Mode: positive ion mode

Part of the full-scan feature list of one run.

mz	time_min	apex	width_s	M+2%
523.502	15.71	4.1e1	2	-
158.967	15.71	3.0e1	8	-
117.960	15.71	1.7e1	6	-
744.739	15.71	1.6e1	5	-
585.639	15.71	1.2e1	3	-
512.517	15.72	6.8e1	12	-
621.608	15.72	5.1e1	5	-
186.981	15.72	5.0e1	27	-
541.547	15.72	4.2e1	7	-
617.581	15.72	3.9e1	11	-
584.604	15.72	2.9e1	6	-
556.469	15.72	1.6e1	3	-
449.364	15.72	1.2e1	9	-
565.559	15.73	6.3e1	7	-
482.472	15.73	4.4e1	5	-
696.655	15.73	3.5e1	3	-
528.552	15.73	3.3e1	4	-
507.469	15.73	2.0e1	5	-
614.568	15.74	5.5e1	5	-
549.521	15.74	4.4e1	8	-
670.623	15.74	3.5e1	3	-
113.966	15.74	1.9e1	5	-
557.576	15.74	1.7e1	3	-
355.282	15.74	1.4e1	4	-
630.600	15.75	6.4e1	6	-
553.549	15.75	6.2e1	18	-
551.530	15.75	5.8e1	9	-
141.985	15.75	5.5e1	4	-
678.687	15.75	4.4e1	8	-
656.618	15.75	3.7e1	4	-
478.441	15.75	2.2e1	3	-
100.956	15.75	1.5e1	8	-
623.625	15.75	4.8e1	9	-
649.647	15.75	4.3e1	15	-
661.637	15.75	3.5e1	8	-
507.259	15.75	3.0e1	3	-
452.411	15.75	1.8e1	4	-
443.334	15.75	1.8e1	3	-
579.567	15.76	6.6e1	29	-
672.634	15.76	4.4e1	12	-
575.533	15.76	4.4e1	4	-
527.550	15.76	2.8e1	4	-
626.652	15.76	2.4e1	4	-
464.419	15.76	1.8e1	5	-
137.963	15.76	1.6e1	6	-
570.592	15.77	4.0e1	4	-
421.334	15.77	1.6e1	9	-
136.020	15.77	1.6e1	6	-
644.611	15.78	6.2e1	14	-
549.529	15.78	4.6e1	5	-
678.677	15.78	4.0e1	4	-
583.603	15.78	3.7e1	5	-
639.654	15.78	3.6e1	4	-
645.622	15.78	3.4e1	7	-
559.498	15.78	2.4e1	4	-
555.565	15.79	5.0e1	12	-
658.631	15.79	4.6e1	4	-
589.551	15.79	4.5e1	5	-
466.430	15.79	2.5e1	4	-
101.508	15.79	2.4e1	11	-
162.912	15.79	1.2e1	7	-
688.672	15.80	4.5e1	5	-
113.016	15.80	4.4e1	15	-
186.984	15.80	4.3e1	4	-
397.215	15.80	1.8e1	3	-
726.675	15.80	1.7e1	9	-
558.505	15.80	4.4e1	10	-
507.266	15.80	3.6e1	7	-
651.647	15.80	3.6e1	3	-
643.595	15.80	3.4e1	12	-
686.648	15.80	3.0e1	4	-
533.484	15.80	2.8e1	6	-
497.483	15.80	2.0e1	6	-
610.609	15.81	6.9e1	4	-
539.537	15.81	5.2e1	13	-
642.591	15.81	4.7e1	9	-
395.220	15.81	4.2e1	4	-
692.705	15.81	3.7e1	8	-
601.559	15.81	3.3e1	6	-
665.670	15.81	3.3e1	4	-
659.638	15.81	2.8e1	5	-
509.483	15.82	3.2e1	3	-
497.496	15.82	2.8e1	12	-
103.959	15.82	2.3e1	6	-
493.453	15.82	1.8e1	6	-
454.441	15.82	1.7e1	6	-
624.631	15.83	6.7e1	3	-
482.466	15.83	4.9e1	16	-
680.701	15.83	2.7e1	4	-
557.476	15.83	1.8e1	4	-
100.960	15.83	1.3e1	7	-
565.550	15.84	7.0e1	19	-
607.596	15.84	6.1e1	13	-
601.548	15.84	2.7e1	4	-
669.606	15.84	1.7e1	7	-
752.690	15.84	1.2e1	4	-
725.673	15.84	1.2e1	4	-
555.574	15.85	5.3e1	9	-
690.685	15.85	4.8e1	13	-
586.535	15.85	4.7e1	13	-
146.983	15.85	4.5e1	19	-
612.645	15.85	3.0e1	4	-
629.586	15.85	2.9e1	8	-
584.621	15.85	2.8e1	3	-
705.717	15.85	2.4e1	6	-
504.446	15.85	1.9e1	5	-
464.407	15.85	1.5e1	6	-
471.346	15.85	1.3e1	5	-
508.486	15.86	6.3e1	4	-
569.573	15.86	5.7e1	10	-
686.658	15.86	5.0e1	9	-
537.514	15.86	4.7e1	3	-
506.469	15.86	4.7e1	6	-
663.647	15.86	3.7e1	4	-
484.479	15.86	3.6e1	3	-
182.963	15.86	6.7e1	7	-
583.591	15.86	4.8e1	8	-
656.621	15.86	3.9e1	4	-
677.681	15.86	3.2e1	7	-
158.963	15.86	2.8e1	2	-
706.712	15.86	2.7e1	6	-
720.714	15.86	2.6e1	6	-
101.009	15.86	2.1e1	11	-
136.022	15.86	1.5e1	3	-
569.447	15.86	1.2e1	4	-
600.546	15.87	5.8e1	11	-
485.347	15.87	4.5e1	5	-
670.630	15.87	4.1e1	8	-
492.466	15.87	3.3e1	7	-
698.643	15.87	2.6e1	10	-
742.714	15.87	1.2e1	2	-
223.991	15.88	4.2e1	14	-
407.330	15.88	4.2e1	8	-
704.702	15.88	3.0e1	2	-
306.896	15.88	1.9e1	9	-
454.423	15.88	1.1e1	4	-
635.629	15.89	5.2e1	26	-
484.487	15.89	4.5e1	20	-
690.677	15.89	4.2e1	4	-
615.572	15.89	3.5e1	7	-
668.597	15.89	2.7e1	5	-
516.459	15.89	2.1e1	4	-
638.661	15.90	6.1e1	3	-
553.552	15.90	6.1e1	25	-
609.615	15.90	5.0e1	12	-
642.600	15.90	4.9e1	5	-
730.724	15.90	2.2e1	7	-
101.964	15.90	1.1e1	8	-
512.520	15.91	6.6e1	16	-
338.346	15.91	6.1e1	5	-
619.607	15.91	5.1e1	4	-
611.630	15.91	3.9e1	18	-
645.611	15.91	3.5e1	7	-
514.532	15.91	3.4e1	4	-
693.702	15.91	2.5e1	5	-
456.457	15.91	2.1e1	7	-
722.640	15.91	2.0e1	5	-
450.390	15.91	1.8e1	5	-
226.951	15.91	5.6e1	5	-
678.688	15.91	5.0e1	6	-
621.615	15.91	4.9e1	3	-
680.686	15.91	4.3e1	11	-
647.634	15.91	3.6e1	8	-
265.964	15.91	2.4e1	13	-
513.509	15.91	2.3e1	7	-
597.620	15.92	4.1e1	5	-
505.246	15.92	2.5e1	3	-
490.435	15.92	2.2e1	6	-
499.506	15.92	1.9e1	6	-
740.722	15.92	1.6e1	4	-
476.430	15.92	1.1e1	4	-
644.612	15.93	6.4e1	8	-
383.306	15.93	5.7e1	8	-
542.561	15.93	5.2e1	10	-
628.579	15.93	4.9e1	10	-
700.675	15.93	3.7e1	7	-
399.311	15.93	2.7e1	9	-
687.672	15.93	2.5e1	5	-
677.664	15.93	2.4e1	10	-
655.586	15.93	1.5e1	5	-
226.956	15.94	6.2e1	6	-
496.490	15.94	5.8e1	7	-
575.535	15.94	4.8e1	8	-
637.638	15.94	3.6e1	4	-
584.599	15.94	3.6e1	4	-
691.680	15.94	3.2e1	10	-
355.277	15.94	1.4e1	5	-
546.498	15.95	6.0e1	28	-
619.596	15.95	5.6e1	3	-
549.519	15.95	5.0e1	12	-
532.490	15.95	5.0e1	17	-
527.537	15.95	3.6e1	6	-
413.278	15.95	3.0e1	8	-
694.707	15.95	2.9e1	8	-
142.988	15.95	2.5e1	12	-
113.965	15.95	2.1e1	12	-
170.094	15.95	1.2e1	4	-
558.498	15.96	5.3e1	6	-
628.591	15.96	4.8e1	4	-
397.293	15.96	4.3e1	6	-
